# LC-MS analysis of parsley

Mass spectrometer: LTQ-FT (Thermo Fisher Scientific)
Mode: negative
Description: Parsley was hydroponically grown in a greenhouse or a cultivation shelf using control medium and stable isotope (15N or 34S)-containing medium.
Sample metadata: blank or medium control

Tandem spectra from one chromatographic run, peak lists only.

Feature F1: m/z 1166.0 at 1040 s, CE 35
# ProductMz	Int.
544.2	390
1006.1	999
1124.7	354
1127.4	246

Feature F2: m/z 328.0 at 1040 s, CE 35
# ProductMz	Int.
236.1	135
257.0	31
281.9	999
284.0	117
291.9	46
299.6	48
312.9	52

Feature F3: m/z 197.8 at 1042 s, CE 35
# ProductMz	Int.
83.0	284
108.2	481
129.8	279
135.9	572
138.8	444
153.1	567
153.9	834
168.8	216
175.6	999
179.2	830

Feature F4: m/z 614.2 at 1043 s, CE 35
# ProductMz	Int.
315.2	278
523.8	346
546.9	412
567.9	213
580.0	450
584.6	350
596.2	999

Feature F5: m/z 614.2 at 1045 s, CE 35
# ProductMz	Int.
435.8	321
517.9	187
552.9	141
563.9	435
564.7	249
567.8	413
569.3	320
570.8	779
578.9	331
590.2	203
595.9	999
597.8	87
600.8	363
606.7	519

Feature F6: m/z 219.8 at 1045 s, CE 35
# ProductMz	Int.
83.0	36
131.7	47
133.0	47
146.9	98
175.9	282
184.0	65
190.8	43
201.8	999
204.8	372
219.9	83

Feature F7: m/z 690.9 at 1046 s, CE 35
# ProductMz	Int.
509.0	378
594.9	112
603.8	767
644.1	265
645.0	272
647.0	478
667.2	284
672.3	654
673.1	999
685.1	594

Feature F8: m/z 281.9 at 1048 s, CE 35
# ProductMz	Int.
235.9	999
238.1	33
245.8	68
254.0	45
263.9	110

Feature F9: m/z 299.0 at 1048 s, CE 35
# ProductMz	Int.
253.1	999
255.1	51

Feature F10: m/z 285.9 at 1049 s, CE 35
# ProductMz	Int.
240.0	999
242.0	114
250.0	44
257.9	35

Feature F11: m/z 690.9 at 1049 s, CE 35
# ProductMz	Int.
648.0	999
667.8	751
675.6	913

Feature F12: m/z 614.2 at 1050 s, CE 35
# ProductMz	Int.
468.3	339
487.0	62
518.1	157
546.0	466
552.2	246
570.0	63
571.0	179
596.6	81
605.2	999

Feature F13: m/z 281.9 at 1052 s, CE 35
# ProductMz	Int.
235.9	999
246.0	73
264.0	68

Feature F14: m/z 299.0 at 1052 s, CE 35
# ProductMz	Int.
253.1	999

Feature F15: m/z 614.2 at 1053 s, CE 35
# ProductMz	Int.
279.4	999
524.0	398
524.8	284
552.7	164
568.1	207
569.3	949
571.9	302
590.7	606
592.6	122
595.6	300
597.9	163
605.8	860

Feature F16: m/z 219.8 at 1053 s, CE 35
# ProductMz	Int.
130.0	66
172.2	60
173.1	36
175.9	314
189.4	51
201.9	999
202.8	68
204.8	827
220.0	127

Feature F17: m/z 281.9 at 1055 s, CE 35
# ProductMz	Int.
235.9	999
245.9	77
252.0	36
264.0	150

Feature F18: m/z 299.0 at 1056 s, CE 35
# ProductMz	Int.
253.0	999
281.0	43

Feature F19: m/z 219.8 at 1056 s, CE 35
# ProductMz	Int.
82.8	34
175.8	84
183.8	122
191.3	55
201.2	147
201.9	999
204.8	879
219.9	97

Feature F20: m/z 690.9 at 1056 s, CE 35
# ProductMz	Int.
405.8	184
637.2	228
644.9	487
651.6	999
690.7	117

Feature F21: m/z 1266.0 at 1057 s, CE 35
# ProductMz	Int.
1006.3	44
1106.1	999

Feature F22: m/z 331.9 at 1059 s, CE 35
# ProductMz	Int.
240.1	43
285.9	999
286.5	58
295.9	54
311.7	31
312.9	41
314.1	124

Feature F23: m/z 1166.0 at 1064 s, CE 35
# ProductMz	Int.
885.9	43
1006.1	999
1097.2	150
1119.5	98

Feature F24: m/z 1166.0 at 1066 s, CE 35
# ProductMz	Int.
1006.0	625
1147.5	999

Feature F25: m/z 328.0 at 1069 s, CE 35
# ProductMz	Int.
236.0	105
282.0	999
283.9	88
309.9	110

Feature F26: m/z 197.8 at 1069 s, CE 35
# ProductMz	Int.
85.0	192
97.7	458
112.7	158
127.1	71
136.0	170
150.9	113
153.1	475
153.9	999
155.0	146
169.0	67
170.0	229
179.2	147
179.9	142
183.0	134

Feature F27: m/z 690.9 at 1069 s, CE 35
# ProductMz	Int.
538.2	581
551.3	960
582.9	262
626.9	999
644.8	302
668.6	839

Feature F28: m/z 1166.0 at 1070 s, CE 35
# ProductMz	Int.
683.2	112
906.3	316
1005.9	999
1036.7	681
1119.7	514

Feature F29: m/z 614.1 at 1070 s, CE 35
# ProductMz	Int.
305.9	670
310.3	112
518.0	710
524.0	418
526.1	255
526.8	92
540.1	149
546.1	471
568.5	999
569.2	571
591.4	462
596.0	165

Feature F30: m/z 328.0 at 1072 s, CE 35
# ProductMz	Int.
234.2	30
235.8	285
281.8	999
284.1	289
292.6	52
299.4	73
301.4	50

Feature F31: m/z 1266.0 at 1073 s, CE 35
# ProductMz	Int.
1106.1	999

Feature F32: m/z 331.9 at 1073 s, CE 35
# ProductMz	Int.
160.9	62
240.2	60
258.3	63
272.2	57
286.0	999
294.1	60

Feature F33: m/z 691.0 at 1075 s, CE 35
# ProductMz	Int.
556.4	999
644.7	432
672.8	421
690.6	251

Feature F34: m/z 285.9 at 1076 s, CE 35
# ProductMz	Int.
239.9	999
242.0	68
248.0	34
249.9	37
267.9	32

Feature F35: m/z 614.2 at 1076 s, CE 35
# ProductMz	Int.
304.9	215
522.1	378
526.0	277
567.8	999
568.7	111
570.6	155
574.9	178
577.6	321
586.5	171
596.1	328
596.9	561
598.7	240
613.8	374

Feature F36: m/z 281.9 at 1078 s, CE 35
# ProductMz	Int.
236.0	999
245.9	68
264.1	61

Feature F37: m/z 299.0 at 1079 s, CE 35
# ProductMz	Int.
253.0	999

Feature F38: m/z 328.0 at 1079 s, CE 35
# ProductMz	Int.
160.7	43
235.9	127
282.0	999
283.9	149
311.0	50

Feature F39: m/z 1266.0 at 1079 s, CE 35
# ProductMz	Int.
888.1	999
1106.1	991
1265.9	685

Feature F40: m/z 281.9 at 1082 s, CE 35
# ProductMz	Int.
236.0	999
237.9	37
264.0	61

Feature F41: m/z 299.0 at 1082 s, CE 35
# ProductMz	Int.
253.1	999
254.9	137
281.1	56

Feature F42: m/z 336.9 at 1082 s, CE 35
# ProductMz	Int.
147.0	98
191.0	999
263.0	112
292.8	982

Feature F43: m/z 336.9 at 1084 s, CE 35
# ProductMz	Int.
146.9	128
190.9	958
262.9	70
290.9	75
292.9	999
318.9	85

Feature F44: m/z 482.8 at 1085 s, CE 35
# ProductMz	Int.
191.0	175
207.0	74
321.0	146
336.8	999
370.0	48
378.9	78
395.3	122
398.7	64
415.1	78
423.0	92
436.6	512
459.8	170
463.1	100
464.4	354

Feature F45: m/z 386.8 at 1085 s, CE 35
# ProductMz	Int.
340.9	999
342.2	36
343.1	59
348.5	54
368.9	138

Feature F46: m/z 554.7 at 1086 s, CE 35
# ProductMz	Int.
304.0	159
464.9	133
470.2	257
481.0	999
486.9	336
508.7	819
523.9	791
536.8	568

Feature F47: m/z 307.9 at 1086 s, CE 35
# ProductMz	Int.
205.2	47
216.0	999
260.9	120
262.1	134
263.9	771
280.9	56
290.1	48

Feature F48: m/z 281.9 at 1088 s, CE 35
# ProductMz	Int.
235.9	999
238.1	38
245.9	93
263.9	70

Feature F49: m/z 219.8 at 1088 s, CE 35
# ProductMz	Int.
131.9	44
144.2	33
144.9	47
174.2	49
175.1	57
176.0	159
182.1	67
201.8	999
204.9	683
219.9	68

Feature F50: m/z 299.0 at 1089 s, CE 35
# ProductMz	Int.
206.9	36
253.0	999
254.7	33

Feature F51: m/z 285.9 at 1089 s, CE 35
# ProductMz	Int.
239.9	999
241.8	45
242.9	38
247.9	35
250.1	59
257.8	41
267.2	42

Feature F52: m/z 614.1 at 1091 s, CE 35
# ProductMz	Int.
540.7	212
552.7	999
569.1	75
578.1	359
599.9	118

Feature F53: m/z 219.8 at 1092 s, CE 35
# ProductMz	Int.
151.9	49
163.2	64
174.0	47
175.9	310
182.0	54
183.7	215
201.9	999
205.0	759
219.8	194

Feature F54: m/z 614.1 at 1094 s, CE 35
# ProductMz	Int.
433.7	598
522.0	59
523.9	999
525.1	674
568.0	208
570.0	701
575.5	910
594.2	109
595.8	434

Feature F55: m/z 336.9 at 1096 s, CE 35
# ProductMz	Int.
147.0	54
190.9	999
269.0	60
280.9	42
290.1	71
290.9	148
292.9	915
318.8	40
321.7	38

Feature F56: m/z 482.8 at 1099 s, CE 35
# ProductMz	Int.
191.0	40
293.0	31
333.6	35
336.9	999
392.8	37
437.0	115
438.6	65
439.3	131
456.9	45
464.7	38

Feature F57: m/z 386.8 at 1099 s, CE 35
# ProductMz	Int.
340.8	999
368.9	174

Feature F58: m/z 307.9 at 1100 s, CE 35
# ProductMz	Int.
215.9	677
217.9	34
261.0	95
261.8	118
263.9	999
272.0	86
290.1	65

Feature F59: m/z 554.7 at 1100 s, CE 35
# ProductMz	Int.
334.7	142
409.0	270
481.0	999
508.8	700
510.6	293
522.3	152
536.5	123

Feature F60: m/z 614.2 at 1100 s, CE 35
# ProductMz	Int.
327.7	185
525.7	155
539.5	190
552.1	240
568.9	183
571.0	211
598.5	999

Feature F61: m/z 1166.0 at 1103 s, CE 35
# ProductMz	Int.
1005.9	999

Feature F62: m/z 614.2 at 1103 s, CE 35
# ProductMz	Int.
530.8	365
535.8	163
552.6	159
567.9	357
591.8	999
605.4	384
613.9	243

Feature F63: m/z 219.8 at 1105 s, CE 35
# ProductMz	Int.
175.8	246
181.9	31
189.2	35
190.9	54
201.9	999
204.9	575
213.9	32
219.9	118

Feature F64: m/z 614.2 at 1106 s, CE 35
# ProductMz	Int.
523.8	209
525.8	204
540.9	124
555.8	91
569.9	131
591.2	999
595.7	859
596.5	204
605.6	781

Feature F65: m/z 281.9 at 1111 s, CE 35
# ProductMz	Int.
235.9	999
246.0	64
264.0	70

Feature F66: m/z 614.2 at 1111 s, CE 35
# ProductMz	Int.
235.8	286
486.3	808
524.9	117
567.7	225
568.8	107
578.8	175
596.6	237
604.9	999

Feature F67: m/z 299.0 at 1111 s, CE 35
# ProductMz	Int.
253.0	999

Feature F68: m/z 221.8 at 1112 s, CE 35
# ProductMz	Int.
176.0	188
178.0	387
192.2	89
193.4	101
194.1	40
202.1	41
203.8	999
206.9	304
221.6	61

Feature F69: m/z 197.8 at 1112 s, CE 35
# ProductMz	Int.
110.6	224
126.0	407
129.8	129
135.7	417
153.0	999
153.8	957
170.0	651
179.2	194
180.1	65

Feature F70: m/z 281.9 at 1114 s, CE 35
# ProductMz	Int.
235.9	999
246.0	69

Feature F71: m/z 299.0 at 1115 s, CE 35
# ProductMz	Int.
227.0	61
253.0	999
255.1	44

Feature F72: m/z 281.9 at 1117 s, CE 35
# ProductMz	Int.
236.0	999
245.9	35
263.7	72

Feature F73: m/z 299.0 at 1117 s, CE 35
# ProductMz	Int.
253.0	999
281.1	43

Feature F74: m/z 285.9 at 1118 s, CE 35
# ProductMz	Int.
141.8	48
239.8	999
242.0	45
248.0	58
249.9	33
267.0	35

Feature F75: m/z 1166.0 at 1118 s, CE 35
# ProductMz	Int.
906.4	73
1006.1	999
1142.3	117

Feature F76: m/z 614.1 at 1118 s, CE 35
# ProductMz	Int.
564.9	426
567.6	309
570.6	404
578.3	372
595.5	999
606.8	719

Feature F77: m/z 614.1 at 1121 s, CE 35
# ProductMz	Int.
213.1	764
522.0	97
524.1	763
554.8	822
568.9	279
570.3	260
591.3	999
596.3	952
604.1	412

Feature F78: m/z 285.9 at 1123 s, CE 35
# ProductMz	Int.
240.0	999
241.9	139
247.9	68
257.8	93
267.2	31

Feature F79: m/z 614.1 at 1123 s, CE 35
# ProductMz	Int.
552.0	364
569.5	266
578.8	369
583.9	190
591.9	423
593.2	999
596.0	824
597.0	504
607.1	525

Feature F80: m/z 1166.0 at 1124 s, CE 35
# ProductMz	Int.
906.3	296
1006.0	999
1006.6	408

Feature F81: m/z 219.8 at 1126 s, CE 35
# ProductMz	Int.
132.1	88
145.8	67
173.0	41
175.4	41
176.0	78
177.2	32
182.1	40
183.8	40
201.9	999
204.8	601
219.8	212

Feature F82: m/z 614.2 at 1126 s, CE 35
# ProductMz	Int.
306.2	351
413.0	249
468.8	781
555.1	250
556.4	607
568.7	270
595.9	564
597.1	241
605.6	999

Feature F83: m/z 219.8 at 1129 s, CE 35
# ProductMz	Int.
147.6	61
174.1	31
175.8	250
184.0	54
201.8	999
204.4	71
205.1	679
219.9	96

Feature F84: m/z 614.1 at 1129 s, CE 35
# ProductMz	Int.
341.3	460
468.1	818
567.7	999
569.8	888
577.8	269
590.7	253
596.0	208

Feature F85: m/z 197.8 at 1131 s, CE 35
# ProductMz	Int.
96.9	231
126.3	280
128.8	112
136.0	86
141.1	218
144.1	98
153.0	950
153.9	999
166.9	134
168.9	364
179.4	162
183.1	196

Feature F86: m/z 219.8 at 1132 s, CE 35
# ProductMz	Int.
173.0	35
174.0	130
175.8	288
201.9	999
204.9	610
219.7	37

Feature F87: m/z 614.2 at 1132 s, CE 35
# ProductMz	Int.
398.7	353
546.0	381
551.8	683
556.8	731
567.6	712
568.7	999
570.7	275
578.8	335
597.1	576

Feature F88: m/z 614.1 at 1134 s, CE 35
# ProductMz	Int.
238.6	389
534.5	160
539.2	276
545.8	150
567.8	729
570.9	628
573.5	999
591.2	142
595.7	338
606.8	582
614.1	56

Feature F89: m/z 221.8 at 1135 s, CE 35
# ProductMz	Int.
96.8	84
125.9	37
176.2	115
176.9	39
178.0	336
186.0	116
203.1	33
203.8	999
221.8	70

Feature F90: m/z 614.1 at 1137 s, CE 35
# ProductMz	Int.
468.6	350
500.0	496
501.3	141
546.1	361
570.7	999
585.7	131
595.6	739

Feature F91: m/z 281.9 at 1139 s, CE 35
# ProductMz	Int.
236.0	999
245.9	43
263.9	47
